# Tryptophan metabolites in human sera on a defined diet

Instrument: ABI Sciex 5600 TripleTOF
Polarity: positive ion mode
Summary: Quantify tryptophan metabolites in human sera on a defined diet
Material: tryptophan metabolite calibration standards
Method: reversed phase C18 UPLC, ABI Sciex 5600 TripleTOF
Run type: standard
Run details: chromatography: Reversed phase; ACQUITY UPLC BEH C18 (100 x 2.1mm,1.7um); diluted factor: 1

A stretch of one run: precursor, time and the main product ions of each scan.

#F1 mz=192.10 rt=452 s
55.91 (100.0) | 56.91 (63.0) | 72.90 (90.4) | 77.00 (97.8) | 79.02 (19.8) |
91.01 (10.6) | 100.88 (50.4) | 101.89 (45.0) | 117.88 (24.2) | 144.86 (26.8) |
192.05 (15.4)

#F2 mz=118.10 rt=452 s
55.91 (65.3) | 56.91 (5.5) | 57.91 (3.7) | 58.04 (75.3) | 58.91 (11.3) |
59.04 (22.5) | 59.90 (86.6) | 65.01 (5.9) | 71.89 (22.8) | 72.90 (100.0) |
76.89 (34.3) | 89.90 (7.0) | 118.00 (8.0) | 118.03 (34.5)

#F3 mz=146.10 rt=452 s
51.00 (27.8) | 55.91 (99.5) | 56.91 (51.1) | 59.90 (51.1) | 60.91 (2.6) |
61.99 (2.7) | 65.01 (34.1) | 71.89 (20.2) | 72.90 (75.5) | 74.99 (14.7) |
77.00 (62.4) | 89.00 (35.2) | 90.00 (22.5) | 91.01 (90.8) | 100.89 (20.4) |
100.91 (13.6) | 100.99 (34.0) | 117.00 (40.3) | 118.01 (33.1) | 127.99 (100.0) |
128.90 (5.8) | 146.00 (67.5)

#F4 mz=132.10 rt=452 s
55.91 (29.0) | 56.90 (5.3) | 56.91 (5.3) | 62.90 (30.8) | 62.95 (23.8) |
71.89 (35.9) | 72.90 (100.0) | 73.90 (66.7) | 89.90 (3.3) | 90.86 (5.0) |
90.89 (16.8)

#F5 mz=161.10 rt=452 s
55.90 (86.4) | 56.92 (15.2) | 56.94 (64.5) | 57.90 (11.5) | 57.91 (87.9) |
72.90 (34.3) | 74.90 (100.0) | 83.90 (32.2) | 84.92 (78.7) | 96.91 (59.3) |
98.92 (79.9) | 105.02 (10.3) | 114.95 (21.5) | 115.91 (10.8)

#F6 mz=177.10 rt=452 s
55.91 (56.3) | 56.91 (3.4) | 56.92 (2.3) | 65.01 (1.6) | 71.89 (26.5) |
72.90 (100.0) | 89.90 (14.4) | 91.01 (1.9) | 92.99 (1.5) | 94.86 (5.9) |
96.91 (12.9) | 100.89 (3.0) | 113.91 (5.4) | 116.87 (2.2) | 117.88 (17.0) |
124.92 (2.3) | 131.01 (1.2) | 148.95 (4.9)

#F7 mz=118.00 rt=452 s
55.91 (67.2) | 56.91 (6.0) | 57.91 (14.4) | 58.04 (68.8) | 58.91 (13.0) |
58.92 (6.1) | 59.04 (4.6) | 59.04 (9.9) | 59.90 (60.9) | 61.90 (1.6) |
71.89 (26.1) | 71.90 (3.4) | 72.90 (100.0) | 76.90 (34.9) | 98.91 (3.0) |
118.03 (10.8)

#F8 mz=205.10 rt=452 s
55.90 (16.0) | 55.91 (69.1) | 56.91 (53.7) | 65.01 (34.4) | 72.90 (36.4) |
77.00 (12.5) | 97.92 (28.1) | 100.88 (100.0) | 145.86 (60.1) | 205.03 (61.1)

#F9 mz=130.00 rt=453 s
50.99 (33.4) | 55.91 (87.5) | 56.02 (35.0) | 56.03 (26.3) | 59.90 (9.1) |
59.90 (45.3) | 60.96 (18.3) | 72.90 (10.0) | 77.00 (41.0) | 78.00 (10.3) |
84.00 (75.0) | 100.91 (35.2) | 130.01 (100.0)

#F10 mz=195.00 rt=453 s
95.00 (100.0)

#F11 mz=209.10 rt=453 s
70.03 (1.6) | 71.90 (8.0) | 72.90 (26.1) | 84.00 (3.5) | 107.04 (5.9) |
132.84 (58.0) | 133.87 (15.4) | 149.84 (100.0) | 150.84 (4.7) | 167.84 (65.1) |
177.83 (25.3) | 178.84 (5.1) | 190.85 (40.6) | 208.97 (5.5) | 208.99 (19.2) |
209.02 (13.7) | 209.04 (2.7)

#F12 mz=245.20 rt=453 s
55.91 (100.0)
